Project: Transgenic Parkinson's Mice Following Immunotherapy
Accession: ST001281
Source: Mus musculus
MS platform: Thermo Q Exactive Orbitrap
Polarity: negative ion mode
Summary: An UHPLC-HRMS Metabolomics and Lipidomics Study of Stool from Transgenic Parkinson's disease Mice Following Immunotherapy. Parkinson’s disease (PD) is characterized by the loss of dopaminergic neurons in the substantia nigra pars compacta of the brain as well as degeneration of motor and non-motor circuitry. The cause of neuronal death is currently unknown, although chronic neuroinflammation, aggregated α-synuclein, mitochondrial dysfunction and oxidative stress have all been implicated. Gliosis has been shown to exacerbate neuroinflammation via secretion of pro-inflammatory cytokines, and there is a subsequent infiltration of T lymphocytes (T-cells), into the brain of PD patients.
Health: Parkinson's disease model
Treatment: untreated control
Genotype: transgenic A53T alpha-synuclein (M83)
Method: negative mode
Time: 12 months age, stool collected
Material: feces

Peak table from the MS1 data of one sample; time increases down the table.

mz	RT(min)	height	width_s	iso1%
994.823	14.22	3.2e4	9	70
249.000	14.23	1.9e4	4	-
248.998	14.29	2.1e4	3	-
248.925	14.29	2.0e4	8	-
248.919	14.31	2.6e4	9	-
384.902	14.31	1.5e4	14	-
692.040	14.33	1.2e4	8	-
384.915	14.35	2.3e4	10	-
520.877	14.36	1.5e4	3	-
766.730	14.36	1.4e4	8	-
734.988	14.43	1.3e4	5	-
1054.784	14.45	1.3e4	22	-
912.791	14.46	1.5e4	104	-
248.974	14.47	3.9e4	94	-
569.208	14.47	1.2e4	29	-
923.823	14.47	1.9e4	15	-
248.929	14.49	1.8e4	3	-
384.969	14.49	1.7e4	70	-
801.818	14.49	1.3e4	3	-
520.800	14.50	1.6e4	8	-
248.939	14.50	1.5e4	22	-
537.887	14.50	1.3e4	5	-
384.866	14.50	1.3e4	8	-
384.915	14.51	2.7e4	6	-
248.924	14.52	1.9e4	8	-
248.993	14.52	1.6e4	16	-
492.363	14.53	1.4e4	7	-
384.902	14.54	1.4e4	13	-
249.001	14.55	2.9e4	4	-
385.012	14.55	1.9e4	7	-
780.746	14.61	2.4e4	9	48
249.004	14.61	2.2e4	5	-
318.980	14.61	1.4e4	375	-
700.032	14.63	1.3e4	22	-
824.773	14.66	1.6e4	7	-
1022.852	14.66	1.3e4	7	-
384.915	14.68	2.7e4	4	-
248.924	14.71	1.8e4	9	-
384.902	14.74	1.5e4	7	-
384.855	14.75	1.5e4	4	-
520.963	14.76	1.3e4	34	-
384.956	14.78	2.3e4	22	-
384.909	14.79	3.1e4	60	-
249.001	14.80	2.5e4	15	-
385.013	14.80	1.6e4	9	-
384.859	14.88	1.7e4	7	-
249.005	14.89	1.6e4	6	-
521.045	14.89	1.3e4	6	-
248.939	14.89	1.2e4	26	-
248.996	14.90	1.9e4	6	-
520.869	14.94	2.4e4	8	-
248.922	14.94	2.0e4	10	-
248.917	14.99	1.4e4	3	-
249.001	15.00	2.2e4	3	-
385.012	15.00	1.4e4	3	-
384.915	15.07	2.0e4	9	-
808.778	15.09	1.8e4	11	63
520.869	15.14	2.3e4	22	-
248.998	15.17	1.8e4	9	-
1317.960	15.20	1.4e4	7	80
724.998	15.20	1.3e4	20	-
1369.992	15.23	1.4e4	7	92
877.665	15.32	1.9e4	19	-
693.498	15.34	1.6e4	8	86
1388.002	15.35	1.6e4	8	86
248.920	15.36	2.6e4	4	-
384.858	15.36	1.6e4	3	-
878.666	15.36	1.5e4	14	-
384.915	15.39	2.2e4	21	-
648.057	15.42	1.4e4	92	-
248.996	15.44	1.6e4	10	-
248.919	15.46	2.0e4	7	-
315.182	15.46	1.2e4	134	-
249.003	15.49	2.3e4	6	-
1345.991	15.50	1.5e4	7	94
1372.007	15.52	1.8e4	8	100
686.001	15.54	1.7e4	6	-
1122.772	15.57	1.3e4	30	-
384.915	15.63	1.6e4	3	-
249.000	15.65	1.6e4	7	-
248.919	15.68	1.4e4	2	-
520.869	15.74	2.0e4	8	-
384.909	15.76	2.4e4	14	-
919.711	15.78	2.6e4	17	-
384.915	15.78	1.7e4	13	-
1054.784	15.79	1.4e4	50	-
920.713	15.81	1.9e4	16	51
548.110	15.81	1.3e4	40	-
582.071	15.82	1.2e4	43	-
755.027	15.84	1.4e4	74	-
249.000	15.86	1.9e4	6	-
248.920	15.89	2.0e4	12	-
987.796	15.89	1.4e4	47	-
455.251	15.91	1.5e4	5	-
384.910	15.94	2.0e4	16	-
437.182	15.94	1.4e4	91	-
1117.903	15.95	1.6e4	6	-
384.915	15.99	1.5e4	14	-
249.002	16.00	1.5e4	4	-
520.869	16.15	1.5e4	4	-
988.795	16.26	1.8e4	105	-
520.869	16.29	1.4e4	3	-
384.915	16.31	1.3e4	10	-
509.186	16.35	1.3e4	111	-
384.910	16.36	1.7e4	22	-
248.920	16.39	1.7e4	16	-
249.002	16.45	1.7e4	14	-
657.258	16.52	1.3e4	55	-
384.915	16.54	1.3e4	4	-
249.003	16.54	1.5e4	6	-
263.133	16.58	1.3e4	17	-
248.921	16.60	1.7e4	9	-
436.877	16.60	1.5e4	504	-
715.847	16.65	1.3e4	113	-
818.803	16.68	1.3e4	11	-
249.001	16.73	1.4e4	5	-
1122.771	16.75	1.4e4	94	-
571.204	16.77	1.3e4	10	-
384.909	16.77	1.6e4	11	-
666.071	16.77	1.2e4	22	-
248.921	16.80	1.6e4	10	-
567.230	16.80	1.2e4	61	-
454.928	16.84	1.4e4	137	-
751.095	16.84	1.5e4	54	-
249.002	16.88	1.5e4	9	-
384.909	16.88	1.4e4	4	-
455.251	16.92	1.6e4	5	-
912.791	16.94	1.5e4	70	-
367.907	17.02	1.3e4	174	-
437.182	17.03	1.3e4	58	-
999.865	17.04	1.8e4	9	-
934.783	17.04	1.5e4	56	-
249.001	17.05	1.5e4	5	-
595.860	17.06	1.3e4	17	-
1000.867	17.07	1.4e4	8	-
526.853	17.07	1.2e4	20	-
799.822	17.08	1.3e4	87	-
248.996	17.11	1.3e4	5	-
1044.753	17.18	1.4e4	20	-
611.565	17.25	1.3e4	178	-
248.921	17.27	1.8e4	4	-
602.079	17.30	1.3e4	46	-
834.848	17.38	1.3e4	57	-
248.920	17.39	1.5e4	3	-
249.001	17.43	1.6e4	4	-
783.834	17.46	1.4e4	8	-
877.838	17.69	1.2e4	11	-
248.999	17.71	1.3e4	4	-
